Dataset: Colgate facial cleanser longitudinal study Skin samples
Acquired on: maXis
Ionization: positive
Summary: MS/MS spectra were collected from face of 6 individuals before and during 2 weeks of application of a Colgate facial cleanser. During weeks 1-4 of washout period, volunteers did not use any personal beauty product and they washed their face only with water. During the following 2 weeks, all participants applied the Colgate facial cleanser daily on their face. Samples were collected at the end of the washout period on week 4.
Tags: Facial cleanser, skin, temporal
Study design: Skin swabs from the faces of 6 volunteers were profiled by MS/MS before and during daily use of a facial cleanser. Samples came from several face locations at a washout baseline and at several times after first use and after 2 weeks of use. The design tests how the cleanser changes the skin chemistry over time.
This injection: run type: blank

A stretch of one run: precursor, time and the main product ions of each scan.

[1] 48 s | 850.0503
30-100%: m/z 808.0000 809.0077 850.0513
5-30%: m/z 227.9285 248.9127 249.9017 299.9309 319.9275 427.9861 451.9494 523.9520 563.9634 655.9937 675.9926

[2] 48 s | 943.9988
30-100%: m/z 943.9960
0-5%: m/z 473.3103 495.9510 541.0548 548.8682 563.2833 566.9610 677.4117 745.1129 787.0152 835.1160 888.8278 902.0211 922.0060

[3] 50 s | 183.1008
30-100%: m/z 183.0991
5-30%: m/z 116.0275 141.9635 159.9690 165.0900 177.9828
0-5%: m/z 97.9626 113.9657 115.9978 131.9720 153.0537 161.9652 165.0477 179.9516

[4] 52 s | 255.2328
30-100%: m/z 181.1609 219.2121 237.1167 237.2262 255.2343
5-30%: m/z 95.0883 129.0963 139.1089 171.1441 190.1497 220.2221 236.1264 237.0888 238.2348

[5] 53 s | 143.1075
30-100%: m/z 125.0973 143.1087
5-30%: m/z 83.0187 107.0873

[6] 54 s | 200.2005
30-100%: m/z 200.2035
5-30%: m/z 95.0533 109.8729 140.0690 173.1224 176.0067 177.9770 183.1043

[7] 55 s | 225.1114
30-100%: m/z 225.1082
5-30%: m/z 95.0844 137.0650 141.9526 164.0663 167.1459 207.0596 207.1354 209.1876 221.0677

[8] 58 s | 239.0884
30-100%: m/z 239.0876
5-30%: m/z 105.0277 117.0865 163.1488 176.9621 220.2086 222.0268 223.1668 223.2069
0-5%: m/z 181.0803 205.1033

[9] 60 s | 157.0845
30-100%: m/z 157.0834
5-30%: m/z 111.0804 125.0032

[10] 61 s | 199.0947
30-100%: m/z 135.1127 153.0502 176.9709 181.1192 199.0941
5-30%: m/z 181.0126

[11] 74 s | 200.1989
30-100%: m/z 200.1994
5-30%: m/z 89.0617

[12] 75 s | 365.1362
30-100%: m/z 365.1397
5-30%: m/z 225.1034 243.0538 301.1525 315.2003 328.8962 342.1809 346.2986

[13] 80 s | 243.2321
30-100%: m/z 183.0977 243.2359
5-30%: m/z 123.0806 139.1038 155.0658 183.1667 207.0963 224.2118 225.0886 227.1510

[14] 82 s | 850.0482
30-100%: m/z 807.9957 850.0554
5-30%: m/z 248.9196 359.9436 543.9638 563.9702 675.9780 809.0142
0-5%: m/z 301.9389 471.9467 480.9968 499.9559 552.0312 810.0033

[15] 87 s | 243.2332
30-100%: m/z 183.0987 243.2357
5-30%: m/z 95.0868 165.0677

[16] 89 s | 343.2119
30-100%: m/z 163.0699 183.0992
5-30%: m/z 153.0557 230.0121 279.1618 283.2247 319.1640 333.1649
0-5%: m/z 97.9924

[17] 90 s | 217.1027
30-100%: m/z 217.1056
5-30%: m/z 165.0728

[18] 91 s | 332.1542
30-100%: m/z 149.0588 167.0723
5-30%: m/z 205.1895 211.0223 212.9011 261.1030 275.1487 303.1818 304.0892 311.0428 330.1357 330.1960

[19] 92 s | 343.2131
30-100%: m/z 183.1001
5-30%: m/z 111.1215 163.0784 217.0790 281.1351 283.2610 289.1876 291.2023 311.1881 313.2103 332.2273
0-5%: m/z 105.0359 140.1301 242.1053

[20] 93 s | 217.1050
30-100%: m/z 217.1041
5-30%: m/z 95.0493 144.0835 157.0907 183.1007 199.0939 200.9970 201.0784

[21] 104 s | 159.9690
30-100%: m/z 97.0671 97.9717 99.0805 141.0941 159.9711

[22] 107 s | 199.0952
30-100%: m/z 97.0634 140.0457 146.9973 153.0883 155.0725 167.0724 199.0937
5-30%: m/z 129.0551 141.0554 186.2254

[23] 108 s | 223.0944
30-100%: m/z 223.0958
5-30%: m/z 141.0755 159.9691 171.1346 177.0874 182.9823 200.9493

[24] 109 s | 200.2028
30-100%: m/z 179.9088 200.2037
5-30%: m/z 117.0915 137.0905 156.1079 158.0019 169.0477 183.1034

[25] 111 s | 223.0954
30-100%: m/z 223.0961
5-30%: m/z 99.0823 173.0231 193.1058 201.9803 205.0368 207.0649

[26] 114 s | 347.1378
30-100%: m/z 185.0825
5-30%: m/z 100.9875 102.0900 153.0616 157.0435 187.0887 225.0920 233.0711 233.1053 260.0793 293.1149 305.2458 323.1305 345.1155

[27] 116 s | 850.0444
30-100%: m/z 807.9994 850.0550
5-30%: m/z 236.9676 245.9427 440.0047 451.9621 543.9744 563.9565 584.0006 655.9659 675.9641 809.0013 809.9999
0-5%: m/z 248.9238

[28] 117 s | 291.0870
30-100%: m/z 139.0416 291.0894
5-30%: m/z 123.0459 140.0412 151.0385 165.0569 179.0736 207.0697 223.1014
0-5%: m/z 147.0415 187.0807 217.1540 273.0816 275.2566

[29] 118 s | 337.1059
30-100%: m/z 149.0640 199.1393 236.0217 248.0810 263.1018 311.1801 314.1464 335.2208
5-30%: m/z 231.9155 335.1656

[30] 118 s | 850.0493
30-100%: m/z 808.0029 850.0501
5-30%: m/z 245.9353 391.9514 442.0107 523.9499 655.9839 675.9813 809.0155 810.0131
0-5%: m/z 246.9154 543.9607 583.9786 695.9772

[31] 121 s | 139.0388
30-100%: m/z 139.0405
5-30%: m/z 111.0818 121.0228

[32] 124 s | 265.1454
30-100%: m/z 265.1453
5-30%: m/z 105.0706 107.0755 119.0914 139.0281 147.1135 160.1200 161.0607 172.0471 174.1306 199.1081 219.1418 237.0245 248.1387

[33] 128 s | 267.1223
30-100%: m/z 249.1098 267.1257
5-30%: m/z 93.0637 95.0913 111.0784 159.0862 175.0812 189.0917 205.0479 231.1163 231.1505 249.1662 249.2271 250.1162

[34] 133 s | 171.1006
30-100%: m/z 171.0987
5-30%: m/z 130.1239

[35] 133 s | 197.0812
30-100%: m/z 197.0807
5-30%: m/z 115.9571

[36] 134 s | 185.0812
30-100%: m/z 185.0834
5-30%: m/z 109.0658 126.0591 143.9585 153.0526 154.0610 161.9690 167.1099

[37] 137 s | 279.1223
30-100%: m/z 199.1165 237.1087 279.1199
5-30%: m/z 98.9713 126.1294 149.0263 165.0911 173.0969 191.0899 214.0868 237.0283 243.1727 248.0692 253.1766

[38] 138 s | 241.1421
30-100%: m/z 241.1422
5-30%: m/z 107.0481 109.0581 135.1220 165.0934 167.0593 171.1114 205.0844 205.2011 206.2098 223.1270 223.2109 224.1385
0-5%: m/z 113.0962

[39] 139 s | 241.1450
30-100%: m/z 241.1427
5-30%: m/z 81.0672 91.0505 109.1003 121.1063 138.0989 157.1281 181.0888 205.1941 209.0411 223.0984 239.0894
0-5%: m/z 182.0743

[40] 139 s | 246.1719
30-100%: m/z 211.1337 229.1435
5-30%: m/z 124.0952 135.0823 151.1154 153.0916 157.0697 161.0980 169.1258 191.1386 193.1236 203.0726 229.1069 246.1748

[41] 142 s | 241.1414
30-100%: m/z 241.1425
5-30%: m/z 83.0462 96.0914 137.0997 141.0934 151.0960 163.0154 177.0552 183.1046 187.0681 195.1103 223.1234 224.1677 225.1527

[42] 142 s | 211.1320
30-100%: m/z 95.0825 99.0410 105.0352 123.1212 127.0600 149.0666 154.0959 168.1381 193.1046 194.1254
5-30%: m/z 153.0847 186.7886

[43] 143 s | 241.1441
30-100%: m/z 241.1433
5-30%: m/z 99.0415 109.1045 135.1186 141.1295 143.0711 147.1216 181.1971 200.1966 201.1237 205.1164 207.1367 231.0904 239.1158

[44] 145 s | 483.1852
30-100%: m/z 483.1902
5-30%: m/z 139.1195 279.1277 281.1515 283.1570 481.2587
0-5%: m/z 109.0679 205.0988 213.1098 226.9630 279.1045 301.0675 316.1311 321.1354

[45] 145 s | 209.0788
30-100%: m/z 209.0801
5-30%: m/z 93.0653 107.0870 109.0597 149.0542 152.9960 166.1376 166.9760 173.1402 181.0856
0-5%: m/z 121.0554 124.0869 134.1065 179.9774

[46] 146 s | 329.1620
30-100%: m/z 107.0483
5-30%: m/z 90.0553 149.0962 150.1060 173.0581 175.0387 185.0958 187.0764 191.1124 215.0950 217.1214 229.1275 239.1089 305.1466

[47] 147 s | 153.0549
30-100%: m/z 153.0577
5-30%: m/z 125.0566 135.0880
0-5%: m/z 148.0426

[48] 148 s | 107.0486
30-100%: m/z 107.0504 107.0841

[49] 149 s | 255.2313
30-100%: m/z 255.2288
5-30%: m/z 81.0713 99.0396 125.0939 149.1340 163.1468 171.0803 174.0634 181.1597 197.1873 200.1667 213.1134 215.1847 219.1809

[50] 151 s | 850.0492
30-100%: m/z 808.0085 850.0508
5-30%: m/z 219.1035 269.0172 271.9295 320.9164 411.9538 471.9620 563.9554 564.9822 605.2196 675.9706 693.9908 809.0086

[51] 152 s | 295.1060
30-100%: m/z 97.0236 115.0383 115.0585 133.0479 193.1547 203.0725 218.0792 233.1209 239.1011 241.0697 241.1231 259.0817 277.1001 293.1708

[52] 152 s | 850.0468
30-100%: m/z 808.0019 809.0130 850.0538
5-30%: m/z 227.9212 299.9249 317.9366 431.9551 543.9617 563.9636 605.2103 675.9783
0-5%: m/z 471.2173 606.2164 696.0259

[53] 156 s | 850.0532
30-100%: m/z 807.9974
5-30%: m/z 248.9175 543.9528 583.9727 605.2157 675.9687 808.9944 810.0131
0-5%: m/z 147.0489 226.9942 342.1502 365.0800 439.9959 564.9615

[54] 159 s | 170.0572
30-100%: m/z 170.0590
5-30%: m/z 93.0720 97.0303 127.0404 153.0921 155.0361 167.9920
0-5%: m/z 111.9262

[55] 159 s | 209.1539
30-100%: m/z 109.0609 153.0899 191.1426 209.1567
5-30%: m/z 91.0531 94.0692 95.0443 121.1004 131.0721 149.0561 163.1448 173.1316 175.0995 177.0938

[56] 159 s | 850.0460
30-100%: m/z 808.0009 850.0552
5-30%: m/z 249.1154 320.1358 359.9425 431.9549 523.9643 543.9564 563.1299 563.9597 605.2173 675.9449 809.0023
0-5%: m/z 175.9929

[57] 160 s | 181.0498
30-100%: m/z 181.0522
5-30%: m/z 105.0823 107.0461 107.0844 125.0607 135.1218 139.9850 164.1217

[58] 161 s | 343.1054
30-100%: m/z 163.0766 181.0494 211.0830
5-30%: m/z 136.0844 162.0703 199.0103 235.0645 249.1074 253.0793 273.0919 280.1978 291.1046 309.1056 325.0947

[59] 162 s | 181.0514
30-100%: m/z 181.0499
5-30%: m/z 137.0241 163.0824 171.0600
0-5%: m/z 121.0942

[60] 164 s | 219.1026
30-100%: m/z 189.0901 219.1040
5-30%: m/z 131.0487 131.0813 158.0705 159.0437 172.1348 174.0674 175.0732 201.0961 202.0889
0-5%: m/z 169.0665 173.0630 188.0881

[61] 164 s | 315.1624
30-100%: m/z 149.0693 151.0467 211.0693 212.0800 279.1394 297.1524 298.1556
5-30%: m/z 128.9952 149.0505 236.2090 237.0862 239.1410 249.1162 313.1457

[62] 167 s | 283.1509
30-100%: m/z 95.0427 149.1317 152.1493 161.0595 165.0925 181.0477 181.0882 225.1066 247.1275 251.1269 265.2505 281.1352
5-30%: m/z 177.0901 207.0958

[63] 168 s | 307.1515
30-100%: m/z 307.1557
5-30%: m/z 93.0687 100.0496 125.0915 133.0851 165.0574 167.1114 171.1131 201.8129 211.0854 239.1995 242.9926 267.1488 287.0037

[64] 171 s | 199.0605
30-100%: m/z 95.0466 140.0499 199.0628
5-30%: m/z 117.0474 127.1095 153.0497 155.0643 163.1528 164.1433 167.0425 176.0073 181.0901 181.1284 183.0671

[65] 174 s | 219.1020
30-100%: m/z 109.0996 129.0676 137.0609 159.0762 169.0666 170.0716 173.0593 174.0624 179.0008 186.0650 186.0877 189.0912 201.0815 217.1067

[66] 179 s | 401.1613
30-100%: m/z 167.0689 170.0731 178.1004 195.0817 205.0801 217.0894 262.0693 315.0846 324.1296 371.1402 383.1477 401.1627
5-30%: m/z 254.1463 263.0747

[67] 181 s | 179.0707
30-100%: m/z 179.0717
5-30%: m/z 147.0486 161.0619 163.0769
0-5%: m/z 91.0512 98.9684

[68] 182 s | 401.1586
30-100%: m/z 139.0782 167.0693 217.0851 247.0952 279.1133 330.1130 339.1298 351.1255 383.1598 399.2037 401.1544
5-30%: m/z 299.0940 383.2513 384.1621

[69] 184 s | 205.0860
30-100%: m/z 173.0583 190.0653 205.0876
5-30%: m/z 115.0550 117.0638 129.0731 143.0411 145.0693 169.1258 171.1032 177.0105 187.0696 189.1120 191.0598

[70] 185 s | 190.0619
30-100%: m/z 171.1020 190.0637
5-30%: m/z 97.1025 107.0816 108.0885 111.0778 125.0946 143.1075 147.0444 149.9500 163.0769 183.0334
0-5%: m/z 121.1315

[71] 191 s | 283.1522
30-100%: m/z 265.2516 283.1481
5-30%: m/z 97.0650 165.0938 177.1598 187.1512 193.1186 195.1375 213.1866 221.0598 243.2315 253.0892 264.1607 281.1426

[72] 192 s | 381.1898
30-100%: m/z 185.0793 223.0978 288.0891 307.1672 308.1604 379.1729 379.2161 381.1929
5-30%: m/z 142.0614 155.1041 224.1019 240.1171 305.2108 327.1350

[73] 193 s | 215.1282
30-100%: m/z 215.1295
5-30%: m/z 86.0667 95.0866 107.0891 108.0836 112.9339 173.0625 196.1305 198.1417
0-5%: m/z 126.0959

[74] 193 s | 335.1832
30-100%: m/z 335.1819
5-30%: m/z 109.0640 147.1105 193.1219 242.1156 279.1480 299.2186 317.1762 317.2946 333.1816
0-5%: m/z 177.0195 212.1653 257.1288 265.1365

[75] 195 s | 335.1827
30-100%: m/z 335.1830
5-30%: m/z 101.0584 113.1325 145.0842 179.1048 181.0536 185.1005 230.0636 233.1178 239.0906 251.1326 256.1253 308.1936 333.1635

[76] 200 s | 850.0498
30-100%: m/z 808.0007 850.0533
5-30%: m/z 209.0825 221.1698 346.9725 415.1444 451.9564 543.9464 553.2211 675.9869 809.0107 809.9912
0-5%: m/z 123.0806 467.2664

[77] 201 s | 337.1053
30-100%: m/z 335.1877 337.1072
5-30%: m/z 111.0857 145.0977 185.1007 208.1095 210.1503 225.1598 283.1732 302.1745 303.1636 318.1707 319.1949 335.2266

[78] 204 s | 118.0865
30-100%: m/z 118.0850
5-30%: m/z 99.0060

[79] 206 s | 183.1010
30-100%: m/z 183.0981
5-30%: m/z 93.0713 113.9643 159.9704 161.0996 166.0957

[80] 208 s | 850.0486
30-100%: m/z 808.0029 850.0448
5-30%: m/z 227.9237 319.9379 543.9479 544.9685 675.9888 695.9877 808.9956 809.0443
0-5%: m/z 193.0827 423.2263 436.9433 461.0202

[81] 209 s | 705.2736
30-100%: m/z 181.0500 343.1017
5-30%: m/z 137.0620 182.0518 199.0617 219.1042 325.0938
0-5%: m/z 173.0835 295.1347 307.0820 344.1131 351.2119 359.0983 579.9894

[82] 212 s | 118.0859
30-100%: m/z 117.0926 118.0854

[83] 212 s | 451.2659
30-100%: m/z 451.2663
5-30%: m/z 179.0665 183.0955 201.1272 205.1376 217.1393 231.1036 331.0307 351.2558 400.1369 431.0863 433.2100 433.2552 449.2462

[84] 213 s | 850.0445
30-100%: m/z 808.0082 850.0432
5-30%: m/z 150.0633 171.1178 299.9242 343.1879 425.1630 451.9517 483.0141 484.2666 563.9573 655.9641 675.9793 809.0067

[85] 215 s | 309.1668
30-100%: m/z 107.0531 131.0867 143.0691 151.1096 165.1300 167.1078 185.1007 187.1140 213.1654 247.0938 251.1921 273.1816 291.2082 307.1493

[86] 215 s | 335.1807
30-100%: m/z 335.1836
5-30%: m/z 119.0870 131.0684 137.0639 155.1074 195.0644 251.2052 267.1034 271.1445 293.1542 313.1457 315.1553 316.1100 333.2127

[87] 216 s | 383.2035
30-100%: m/z 123.0413 381.1887 383.2009
5-30%: m/z 148.0794 167.1049 195.1081 207.0954 252.0423 261.0497 303.1812 347.1934 349.1941 351.2144 363.1702

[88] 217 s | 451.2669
30-100%: m/z 449.2535 451.2651
5-30%: m/z 165.0897 211.0982 223.0604 233.0785 272.1070 277.1517 281.1287 347.2352 391.2211 418.2098
0-5%: m/z 97.0628 135.0828

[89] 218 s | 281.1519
30-100%: m/z 211.0796
5-30%: m/z 121.0299 125.0614 133.0701 139.1089 161.1071 165.0697 197.0604 199.0711 213.0824 226.0799 227.1476 245.1422 263.2373

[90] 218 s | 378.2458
30-100%: m/z 93.0685 101.0609 137.0923 171.1109 177.0902 185.1164 232.1421 233.0545 235.1459 245.0929 261.1164 323.2346 343.2544 378.2429

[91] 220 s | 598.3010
30-100%: m/z 167.0677 184.0699 595.3375 598.3006
5-30%: m/z 211.0915 239.0904 276.0753 276.1608 294.0891 295.1161 369.1193 411.1539 554.1486 577.2972
